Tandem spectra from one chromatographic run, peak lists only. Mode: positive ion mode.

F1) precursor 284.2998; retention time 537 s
265.2503/1000,
248.2520/579,
171.1414/482,
153.1285/451,
96.0784/378,
95.0880/335,
115.0757/323,
143.1035/323,
196.1813/317,
177.1647/311,
181.1676/311,
240.1528/311,
250.1679/311,
97.0622/305,
102.0893/305,
135.1172/305,
144.1362/293,
199.1672/293,
125.1264/280,
168.1448/280,
134.8548/274,
139.1143/268,
107.0809/262,
121.1007/262,
163.1426/256,
205.1945/256,
158.1453/244,
273.0600/244,
149.1342/238,
167.1372/232,
172.1740/232,
265.1980/232,
139.1480/226,
185.1509/213,
151.1482/207

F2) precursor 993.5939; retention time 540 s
947.5328/1000,
948.5317/454,
865.4899/434,
363.0907/330,
991.6102/295,
990.6037/260,
905.5058/256,
97.1013/244,
223.0950/237,
949.5363/221,
145.0479/217,
990.7253/217,
109.0650/213,
520.1775/209,
538.3265/209,
334.1649/206,
574.4415/206,
270.1308/202,
521.9038/202,
596.2629/202,
136.9661/198,
162.0864/198,
547.3687/198,
149.1013/194,
781.9392/194,
991.0949/194,
444.8563/190,
341.2871/186,
894.5465/186,
950.5393/186,
202.0788/182,
868.1362/182,
257.2336/178,
314.2755/178,
391.1284/178,
651.2955/178

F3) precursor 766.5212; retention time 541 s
184.0746/1000,
226.9477/758,
320.2572/710,
288.9214/637,
763.4700/629,
185.0392/613,
404.3170/605,
453.3083/605,
763.4200/557,
746.5436/540,
321.2559/524,
195.0044/516,
201.0298/516,
137.1105/508,
583.3553/468,
763.5187/444,
348.1601/436,
679.3541/427,
554.3521/420,
260.9529/411,
280.8930/411,
741.2727/411,
273.1880/403,
287.0675/403,
595.4662/403,
729.4641/403,
764.4177/403,
214.1624/387,
250.0858/387,
428.2773/387,
258.0993/379,
289.2534/379,
317.1328/379,
566.8893/379,
727.5195/379,
763.9989/379

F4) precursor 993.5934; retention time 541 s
948.5321/1000,
659.3481/646,
947.5288/599,
905.5250/572,
975.5621/503,
866.4880/469,
935.5241/456,
865.4957/449,
949.5357/395,
646.1806/374,
164.9290/367,
503.0491/347,
825.4642/340,
496.3135/327,
625.3405/320,
137.0896/313,
163.1120/313,
641.7361/313,
661.3574/313,
244.1073/306,
348.0933/306,
772.3704/306,
253.9753/299,
391.1834/299,
571.4592/299,
265.1978/292,
409.0291/292,
813.4883/292,
341.1988/286,
405.1473/286,
732.3642/286,
747.8602/286,
828.9131/286,
354.0523/279,
502.1121/279,
557.3363/279

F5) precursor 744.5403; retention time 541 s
726.5128/1000,
564.4598/356,
727.5128/267,
573.4858/166,
728.5206/166,
574.4740/150,
147.0780/137,
293.2357/131,
192.1028/120,
262.2082/116,
231.1695/106,
108.0778/103,
292.2242/100,
565.4714/89,
123.1205/86,
193.1571/84,
744.5379/81,
155.1428/80,
274.2214/80,
178.1158/74,
132.0824/73,
189.1315/73,
337.1230/73,
136.9312/71,
310.2521/71,
145.1078/70,
185.1348/70,
560.4652/70,
133.0652/69,
177.1158/69,
212.1284/69,
184.0791/67,
226.9535/67,
281.1866/67,
365.3342/67,
583.4763/67

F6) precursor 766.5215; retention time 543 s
313.2741/1000,
312.1198/991,
390.2970/901,
320.2604/829,
764.4621/694,
763.4958/648,
583.3653/630,
195.0016/603,
226.9514/594,
763.5170/594,
430.9099/549,
52.9066/531,
439.2114/531,
745.5016/522,
254.0037/514,
605.5002/505,
283.1457/495,
465.4695/495,
184.0714/486,
566.8853/486,
608.2239/486,
612.3785/486,
404.3171/468,
414.1367/468,
424.6972/468,
567.8915/468,
201.0371/459,
351.2586/459,
585.4324/459,
614.1578/459,
634.9326/459,
343.7622/451,
362.9215/451,
314.2859/441,
378.1463/441,
203.0540/432

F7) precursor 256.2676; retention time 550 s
157.0906/1000,
254.1273/965,
239.2651/825,
193.1265/789,
243.7994/772,
238.2570/719,
117.1579/684,
135.0557/684,
225.1579/667,
239.1572/649,
135.0904/632,
50.9532/614,
253.9814/614

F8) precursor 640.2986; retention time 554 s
535.2741/1000,
552.2599/867,
579.2680/789,
451.2120/773,
536.2720/742,
449.2561/719,
595.2851/672,
465.2283/594,
504.2500/594,
537.2469/547,
507.2749/515,
621.2711/461,
197.1047/453,
244.9256/445,
593.2648/445,
450.2747/414,
421.2465/406,
467.3647/406,
441.0358/398,
185.1293/391,
287.1954/391,
393.0788/391,
563.2009/383,
580.2991/383,
551.2602/375,
211.1207/367,
167.0006/359,
304.1613/359,
569.3220/359,
581.2631/351,
598.4854/351,
638.5331/351,
169.0205/344,
232.1761/344,
312.2427/344,
493.2849/336

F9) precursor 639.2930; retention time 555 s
535.2676/1000,
579.2590/765,
465.2288/710,
622.4531/710,
552.2708/640,
621.2653/570,
508.2812/485,
451.2191/390,
503.2484/370,
637.4518/370,
622.2707/365,
504.2512/335,
449.2707/330,
623.2770/325,
452.2285/315,
506.2691/310,
433.2011/290,
507.2741/290,
530.2393/285,
160.1135/280,
384.7272/280,
232.2279/270,
242.1245/270,
127.1290/260,
387.2023/260,
542.6760/260,
277.1397/250,
625.4453/250,
480.2707/245,
105.0700/240,
520.8042/240,
551.2656/240,
357.1637/235,
411.2138/235,
425.2227/235,
595.1410/235

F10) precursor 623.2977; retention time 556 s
545.2524/1000,
605.2705/884,
564.2817/798,
573.2440/538,
486.2312/532,
547.2539/480,
621.3723/439,
536.2659/434,
514.2415/422,
478.2303/416,
422.2484/405,
503.2448/405,
226.9468/393,
535.2712/393,
621.4393/376,
307.1331/370,
476.2196/370,
387.1501/353,
521.3404/341,
528.4536/341,
382.4314/318,
111.0465/312,
600.1234/312,
207.1004/306,
254.2440/306,
318.9218/306,
593.1521/301,
165.0825/295,
159.0727/289,
353.3301/289,
449.2624/289,
263.0502/283,
303.9500/283,
463.2115/283,
145.1055/278,
178.0229/278

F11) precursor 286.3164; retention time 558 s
284.2930/1000,
220.9347/615,
284.3333/615,
252.2149/500,
111.0066/483,
147.1095/451,
188.0247/451,
141.0443/434,
154.9578/426,
264.0097/426,
284.1596/402,
243.8898/385,
182.9856/369,
208.1701/361,
247.1862/352,
266.2880/352,
180.9800/344,
192.1820/312,
199.0401/312,
127.1492/303,
161.1452/303,
238.0692/295

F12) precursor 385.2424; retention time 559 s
367.3343/1000,
315.2307/522,
374.7278/465,
279.7135/432,
382.4442/432,
325.6960/387,
327.2603/374,
327.6889/374,
383.2680/368,
383.2315/361,
307.2830/348,
123.1129/342,
249.0420/316,
329.6771/316,
319.2238/303,
342.2253/303,
382.3067/303,
210.9705/297,
274.1725/297,
287.1288/297,
305.1029/290,
383.4361/290,
254.8809/284,
170.9955/277,
219.2160/277,
383.3618/277,
234.2400/271,
147.1191/265,
161.1275/265,
243.1816/265,
255.2042/265,
383.1789/265,
111.1133/258,
287.2563/258,
293.7080/258,
173.1284/251

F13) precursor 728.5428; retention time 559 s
710.5179/1000,
711.5266/292,
548.4664/283,
292.2282/213,
176.1062/151,
549.4692/136,
712.5227/136,
513.2872/113,
633.0286/113,
112.0807/111,
226.9556/109,
274.2142/108,
211.1671/106,
184.9724/100,
458.8720/98,
567.5009/98,
173.0708/94,
471.2196/94,
462.3404/92,
726.5911/92,
163.9261/91,
179.1449/91,
231.2008/91,
265.9665/91,
235.1699/89,
334.3079/89,
367.3074/89,
651.5139/89,
710.6038/89,
183.1175/87,
383.2062/87,
158.0926/85,
193.1599/83,
196.1671/83,
293.2340/83,
327.0659/83

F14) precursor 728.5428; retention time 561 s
710.5197/1000,
711.5176/446,
548.4673/419,
176.1052/137,
549.4703/112,
712.5237/102,
313.2740/93,
274.2148/91,
567.4809/88,
550.4676/86,
548.3112/82,
164.1095/74,
292.2272/66,
159.0816/62,
530.4681/62,
725.5286/60,
665.2913/59,
728.5425/59,
532.4742/58,
129.0706/56,
123.0510/55,
655.4766/55,
680.4054/55,
726.5368/55,
123.0819/54,
319.1556/54,
650.3962/53,
504.8537/52,
605.3115/52,
275.1650/51,
471.1976/51,
675.4944/51,
456.8403/50,
602.4308/50,
179.1460/49,
319.1133/49

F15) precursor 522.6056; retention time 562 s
305.9203/1000,
263.1210/959,
289.2398/919,
181.1004/898,
496.2469/898,
520.5950/898,
223.0516/878,
155.0866/837,
320.2059/837,
217.0115/816,
461.3566/816,
443.0195/755,
479.2742/755,
221.9176/735,
385.2386/735

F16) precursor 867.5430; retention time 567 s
500.3182/1000,
501.3188/332,
696.4715/172,
865.5922/160,
583.2421/152,
442.1692/125,
851.6022/125,
864.5087/115,
287.1785/113,
243.0789/109,
850.6005/109,
137.0545/107,
207.1431/107,
471.3488/102,
570.3192/102,
708.4700/102,
227.9528/100,
243.0324/100,
250.0038/100,
612.4471/100,
155.0270/98,
215.1273/96,
387.1352/96,
202.0475/94,
239.8379/94,
611.2690/94,
498.3014/92,
674.6049/92,
851.4554/92,
863.5170/92,
865.7151/92,
242.9921/90,
252.1640/90,
381.1554/90,
519.4373/90,
572.3916/90

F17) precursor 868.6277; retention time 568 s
500.3189/1000,
501.3214/246,
850.5963/106,
696.4594/100,
654.4145/96,
500.3679/91,
726.4747/80,
655.4282/76,
698.4633/76,
518.4124/70,
502.3227/64,
865.5559/59,
835.4697/57,
185.0401/55,
669.4436/55,
570.3227/54,
583.2516/54,
490.3989/53,
244.0826/48,
779.3778/48,
866.5231/48,
503.3200/47,
740.4766/47,
865.4521/47,
575.1974/46,
864.6293/46,
226.9497/43,
588.2023/43,
708.4843/43,
458.2243/42,
852.6046/42,
502.3977/41,
504.7973/41,
668.4185/41,
161.1326/40,
611.2700/40

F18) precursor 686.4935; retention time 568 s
524.4319/1000,
525.4374/257,
280.2627/190,
199.1684/177,
506.4266/144,
683.4322/138,
299.2810/126,
123.0778/115,
262.2499/107,
298.2764/104,
542.4426/91,
669.4730/87,
668.4681/83,
263.2621/82,
259.1108/80,
526.4169/80,
362.7142/74,
163.1499/72,
268.2636/72,
165.1362/71,
409.1259/71,
622.3482/68,
180.1082/67,
303.1039/67,
291.2200/66,
189.1343/63,
372.2368/63,
684.4488/63,
311.3013/62,
321.1684/62,
366.2022/62,
402.2391/62,
323.0544/61,
325.2832/61,
520.1004/61,
191.0249/59

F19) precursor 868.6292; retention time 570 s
500.3208/1000,
501.3204/232,
696.4675/100,
654.4171/96,
850.6036/94,
727.4883/88,
714.4739/67,
518.4196/55,
865.6017/54,
556.3068/54,
502.3299/48,
726.4742/44,
698.4615/42,
697.4671/38,
226.9505/37,
708.5227/36,
851.6070/34,
668.4342/34,
366.2576/34,
740.4932/34,
669.4400/33,
557.3155/32,
680.4006/32,
519.4531/30,
583.2556/28,
655.4244/28,
565.4294/28,
680.4786/28,
865.5004/28,
571.3340/27,
244.0734/27,
865.3666/26,
753.4838/25,
866.5974/24,
483.3130/24,
304.0979/23

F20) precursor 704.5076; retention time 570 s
542.4435/1000,
524.4302/721,
525.4357/501,
199.1657/335,
280.2629/316,
262.2568/311,
544.4449/305,
543.4529/296,
542.5195/207,
119.0878/190,
264.2528/168,
298.2765/158,
506.4197/141,
263.2509/130,
326.0884/130,
112.0788/128,
425.1414/128,
702.4000/126,
226.9510/122,
433.2558/122,
686.4836/122,
418.7108/115,
700.4852/115,
615.4424/111,
219.1782/109,
130.0496/107,
288.2158/107,
488.0271/104,
163.1502/102,
164.0666/102,
277.1735/102,
292.8838/100,
307.2035/100,
97.0996/96,
140.9855/96,
145.1010/96

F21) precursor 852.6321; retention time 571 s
852.6215/1000,
226.9530/205,
195.0081/188,
362.9386/133,
228.0227/120,
835.5637/110,
329.1179/99,
249.9983/86,
583.8639/86,
651.4341/86,
841.1016/86,
127.0686/82,
215.1455/82,
287.1209/82,
453.3305/82,
742.1525/82,
753.0960/82,
183.1152/80,
317.2788/80,
499.1653/80,
603.3026/80,
763.4761/80,
128.9512/78,
217.0208/78,
226.9810/78,
480.5508/78,
522.3461/78,
722.3981/78,
266.1550/76,
549.3367/76,
637.3940/76,
720.5004/76,
726.4639/76,
785.4084/76,
851.0355/76,
427.6854/74

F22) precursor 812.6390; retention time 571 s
650.5731/1000,
651.5720/690,
184.0721/438,
652.5739/294,
809.5065/263,
795.5380/235,
794.5358/181,
810.5178/181,
455.2777/163,
280.2670/160,
200.9491/158,
632.5640/158,
796.5413/156,
385.2369/144,
226.9546/121,
653.5754/115,
617.5029/109,
677.4271/109,
628.5361/107,
267.1172/105,
739.8768/105,
771.3711/105,
453.3345/103,
581.3801/103,
513.9873/101,
780.5464/101,
467.2972/95,
185.0702/93,
391.1134/93,
452.3139/93,
713.4391/93,
364.0389/91,
473.0845/89,
153.0636/88,
298.8987/88,
503.0724/88

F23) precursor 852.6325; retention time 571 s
226.9536/1000,
726.4724/578,
781.5587/569,
845.0251/532,
849.5458/514,
616.2523/477,
161.0546/468,
173.1313/468,
185.0755/459,
109.0714/450,
289.1050/450,
451.0830/431,
209.1335/422,
266.0092/422,
359.1191/422,
779.4570/422,
437.1876/413,
314.2867/403,
376.0563/403,
437.3791/394,
522.3004/394,
556.5342/394,
784.5439/394,
158.9625/385,
719.8860/385,
850.4566/385,
305.0896/376,
720.5066/376,
839.4974/376,
313.2714/367,
544.4541/367,
693.4547/367,
850.5349/367,
306.8895/358,
341.1554/358,
411.2912/358

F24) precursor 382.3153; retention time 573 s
330.2162/1000,
373.3708/869,
161.1343/853,
185.1405/853,
265.2857/804,
261.7286/771,
128.0238/754,
135.1115/754,
241.1904/738,
216.1478/721,
201.1324/705,
365.3148/689,
367.3365/689,
175.1456/672,
342.2552/672,
145.0937/640,
269.2029/607,
314.8407/607,
147.9509/590,
229.1629/574

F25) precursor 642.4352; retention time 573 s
639.4039/1000,
640.3712/561,
640.4236/532,
253.0535/505,
625.2202/495,
133.0260/486,
640.9315/477,
177.1134/458,
190.0910/458,
607.2388/458,
105.0660/448,
632.4437/448,
123.1131/430,
313.2818/411,
611.1835/411,
615.4074/411,
144.0718/402,
207.1264/402,
241.1409/402,
277.1402/402,
339.1620/392,
360.3268/392,
466.2049/392,
565.1862/392,
583.2133/392,
621.4704/392,
640.8350/383,
283.2567/374,
367.7009/374,
631.4467/374,
283.2065/364,
162.0511/346,
264.0553/346,
271.1461/346,
375.3078/336,
557.3700/336

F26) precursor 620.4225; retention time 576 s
618.4397/1000,
390.3341/982,
314.2441/948,
617.9196/948,
275.0435/930,
90.0126/895,
215.1190/859,
109.0963/825,
347.2253/825,
464.3055/825,
567.1053/825,
449.3301/807,
613.3402/807,
327.2103/790,
336.2543/790,
617.3439/790,
151.0829/772,
234.1032/772,
431.3270/772,
358.2029/754,
293.1833/737,
358.7719/737,
376.1525/737,
618.2791/737,
198.0339/720,
604.3387/720,
401.1823/702,
338.9641/684,
611.2915/684,
253.7377/667,
606.5718/649,
178.1213/631,
183.0961/631,
609.9095/614,
617.4254/614

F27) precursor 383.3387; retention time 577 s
367.3333/1000,
159.1160/674,
147.1129/552,
161.1313/469,
151.1123/360,
368.3427/360,
365.3171/343,
325.2939/326,
187.1499/322,
289.2526/318,
149.1301/297,
227.1758/264,
123.0822/247,
121.0986/238,
111.1158/226,
145.1029/226,
365.3576/226,
160.1314/222,
255.2104/222,
174.1383/218,
175.1588/218,
205.1971/218,
306.1751/213,
175.1404/209,
303.8428/209,
380.1855/209,
286.2525/205,
373.7094/205,
149.1006/201,
219.2123/201,
245.2316/201,
283.2400/201,
163.1450/197,
191.1450/197,
361.1131/197,
125.1353/192

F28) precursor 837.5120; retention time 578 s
349.1975/1000,
226.9503/469,
553.2739/385,
661.4668/354,
581.2641/344,
405.2205/339,
550.2323/339,
294.9445/328,
835.4694/328,
663.4683/323,
184.0724/302,
493.2862/286,
158.9646/281,
673.3644/276,
447.2451/271,
566.8849/271,
702.8704/271,
628.3014/266,
745.4848/266,
232.8990/260,
511.2834/260,
831.8107/260,
389.1084/255,
332.2048/250,
346.1582/250,
663.5069/250,
316.3080/240,
458.2420/240,
589.2427/240,
125.0953/234,
227.9534/234,
273.0569/234,
370.2279/234,
378.0968/234,
467.3143/234,
478.3324/234

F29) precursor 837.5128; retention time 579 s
661.4597/1000,
349.1977/578,
226.9504/495,
511.2842/437,
581.2536/280,
834.4901/255,
745.4890/253,
805.4750/245,
703.4764/232,
566.8894/212,
807.4837/207,
590.4440/197,
582.2629/194,
405.2260/187,
806.4594/187,
350.1988/179,
484.2981/177,
362.9271/164,
430.9133/164,
322.1213/162,
835.5295/162,
702.8591/154,
803.4581/154,
177.0125/152,
229.2018/152,
213.1500/149,
803.3001/147,
834.5510/147,
313.2722/139,
775.5009/139,
634.8718/136,
635.4444/136,
357.2087/131,
676.8198/131,
708.3647/131,
498.9008/129

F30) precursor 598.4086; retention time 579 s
595.3764/1000,
596.4149/642,
596.3953/580,
595.9286/475,
341.3069/395,
226.9535/358,
595.9859/340,
144.0692/333,
595.7527/321,
166.0915/296,
353.1279/290,
177.1126/284,
367.3264/278,
132.0177/272,
297.2454/259,
333.1953/259,
565.8873/253,
139.0376/247,
392.8340/247,
461.2711/247,
551.2817/247,
587.9091/247,
113.1324/241,
272.1725/241,
341.9970/235,
149.0906/228,
544.4855/228,
298.1794/222,
557.5195/222,
580.5400/222,
200.1088/216

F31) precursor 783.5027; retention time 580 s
589.4420/1000,
277.1779/853,
590.4479/460,
781.5071/411,
351.2216/302,
313.2770/247,
184.0742/189,
435.1983/168,
693.4248/154,
352.2158/153,
510.8621/140,
363.3133/137,
278.1709/132,
591.4435/114,
604.5044/114,
430.9127/111,
607.4642/102,
123.1129/98,
163.1117/98,
314.2835/98,
375.2533/96,
780.4548/95,
399.1396/93,
606.5320/93,
601.4109/91,
127.0841/89,
213.1617/89,
281.1767/89,
367.3265/88,
137.0604/86,
138.0654/86,
239.2344/86,
249.1808/86,
181.1246/84,
201.1745/84,
445.2678/84

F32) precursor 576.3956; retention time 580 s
574.4006/1000,
573.3971/781,
286.1814/740,
340.3539/713,
463.1924/699,
573.8319/699,
557.2753/671,
226.9450/658,
531.3121/617,
574.8397/617,
242.9303/589,
565.8861/589,
343.0690/576,
333.1881/548,
442.8646/548,
134.1161/534,
280.2997/534,
379.2930/534,
475.3460/534,
574.4816/534,
286.0905/521,
219.1689/507,
406.1924/507,
423.2304/493,
555.4727/493,
573.3640/493,
573.4856/493,
547.1127/480,
558.1260/480

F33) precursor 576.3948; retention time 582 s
565.9039/1000,
574.4077/886,
573.9037/829,
565.3853/743,
573.3690/672,
573.3351/486,
133.0786/422,
380.2857/422,
479.1458/414,
573.4056/414,
382.2794/386,
336.2575/371,
251.0876/350,
298.1553/350,
557.4114/343,
466.7457/329,
373.2472/322,
505.8383/322,
574.5558/322,
431.4049/314,
205.1173/307,
101.0633/300,
60.9927/293,
343.3417/293,
417.2247/293,
557.4678/293,
569.8141/293,
134.0838/286,
507.1363/286,
317.1362/279,
541.3320/279,
254.1467/272,
507.3344/272

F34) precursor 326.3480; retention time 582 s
256.2634/1000,
109.0837/158,
116.1091/152,
213.1180/137,
286.3134/137,
158.1551/134,
129.8882/131,
45.0740/128,
308.1732/128,
254.2449/125,
285.2863/122,
107.0808/119,
242.8495/119,
285.0377/119,
139.9778/116,
200.2073/116,
258.2656/116,
264.0548/116,
257.2639/112,
186.0132/109

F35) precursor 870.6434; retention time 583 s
502.3339/1000,
503.3371/578,
867.5158/246,
852.6138/145,
244.0865/122,
868.5406/120,
156.0422/110,
698.4819/108,
614.3708/103,
728.4879/103,
854.6367/97,
558.3299/94,
559.3205/92,
853.6594/92,
226.9492/89,
657.4562/78,
866.5999/78,
699.4919/76,
643.4158/74,
442.8559/71,
506.4247/70,
554.3751/70,
851.0331/68,
533.2816/66,
289.0828/64,
308.1451/64,
601.3781/64,
150.9334/62,
261.2196/62,
768.5143/62,
259.0820/61,
264.0547/61,
305.1688/60,
536.4217/60,
857.5657/60,
567.4268/59

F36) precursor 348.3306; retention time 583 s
183.1120/1000,
285.7806/913,
213.1906/870,
305.1062/804

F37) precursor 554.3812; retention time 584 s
552.3563/1000,
552.3920/715,
551.4876/623,
543.8746/523,
144.0787/431,
173.0890/415,
551.8242/415,
188.0546/400,
197.9831/400,
339.2970/400,
417.7369/385,
550.7307/377,
480.3488/362,
533.3414/362,
546.3909/362,
142.0884/354,
391.1989/354,
543.3737/354,
134.0884/346,
232.1306/346,
445.3052/339,
239.0650/331,
423.2833/331,
509.5602/331,
543.8391/331,
550.6535/331,
552.6052/331,
524.5074/323,
540.6051/323,
551.1792/323,
551.6070/323,
346.8836/315,
348.2119/315,
385.1759/308,
397.9711/308,
552.4408/308

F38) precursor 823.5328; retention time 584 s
423.2345/1000,
323.2969/276,
821.5659/267,
648.5543/251,
224.0663/214,
213.1644/210,
220.9431/206,
184.0756/202,
424.2457/197,
197.0628/189,
218.9920/185,
226.9546/181,
313.2776/181,
622.8094/181,
275.0232/177,
280.2695/177,
329.1531/177,
742.4811/177,
802.5157/177,
441.1780/173,
607.4534/173,
821.4941/173,
315.1580/169,
515.8919/169,
267.0807/165,
341.2978/165,
389.0722/165,
493.2453/165,
497.3141/165,
657.4145/165,
691.4576/165,
264.1356/160,
233.0929/156,
333.2023/156,
352.8772/156,
312.1584/152

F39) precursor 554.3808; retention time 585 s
552.3797/1000,
551.6340/740,
551.3834/681,
551.8193/668,
543.3745/565,
551.3052/545,
166.0941/487,
352.9045/487,
226.9522/448,
543.8800/442,
551.8881/435,
418.8689/409,
519.2928/409,
546.4193/403,
508.5394/390,
417.2533/383,
473.3391/383,
552.6180/370,
314.2473/357,
511.2827/344,
297.1288/331,
391.4276/331,
551.5021/331,
421.8272/324,
530.5005/324,
301.2239/318,
485.8610/318,
519.3336/318,
380.2355/312,
188.1011/305,
345.1993/305,
469.3897/305,
551.2545/299,
336.2503/292,
354.2471/292,
394.6947/292

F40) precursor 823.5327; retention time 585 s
226.9506/1000,
648.5612/813,
239.2375/696,
820.4801/588,
323.2869/568,
249.1960/539,
729.0128/539,
319.2772/529,
439.2700/529,
659.4630/519,
666.5583/519,
137.0640/510,
507.1957/490,
260.0856/480,
207.0889/470,
250.2150/451,
194.9977/441,
819.4880/441,
184.0726/431,
242.9179/431,
275.1422/431,
389.2728/431,
530.3813/431,
313.2673/421,
360.1391/421,
426.1794/421,
141.1294/412,
596.3603/412,
611.3549/412,
821.5994/412,
269.1014/402,
278.1447/402,
283.1894/402,
309.1629/402,
361.2110/402,
295.9430/392

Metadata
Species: Cyanobacteria
Acquired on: maXis
Preparation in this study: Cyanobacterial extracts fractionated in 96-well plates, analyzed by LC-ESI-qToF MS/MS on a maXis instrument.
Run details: method: LC-ESI-qToF MS/MS, maXis
Study: Cyanobacteria
MassIVE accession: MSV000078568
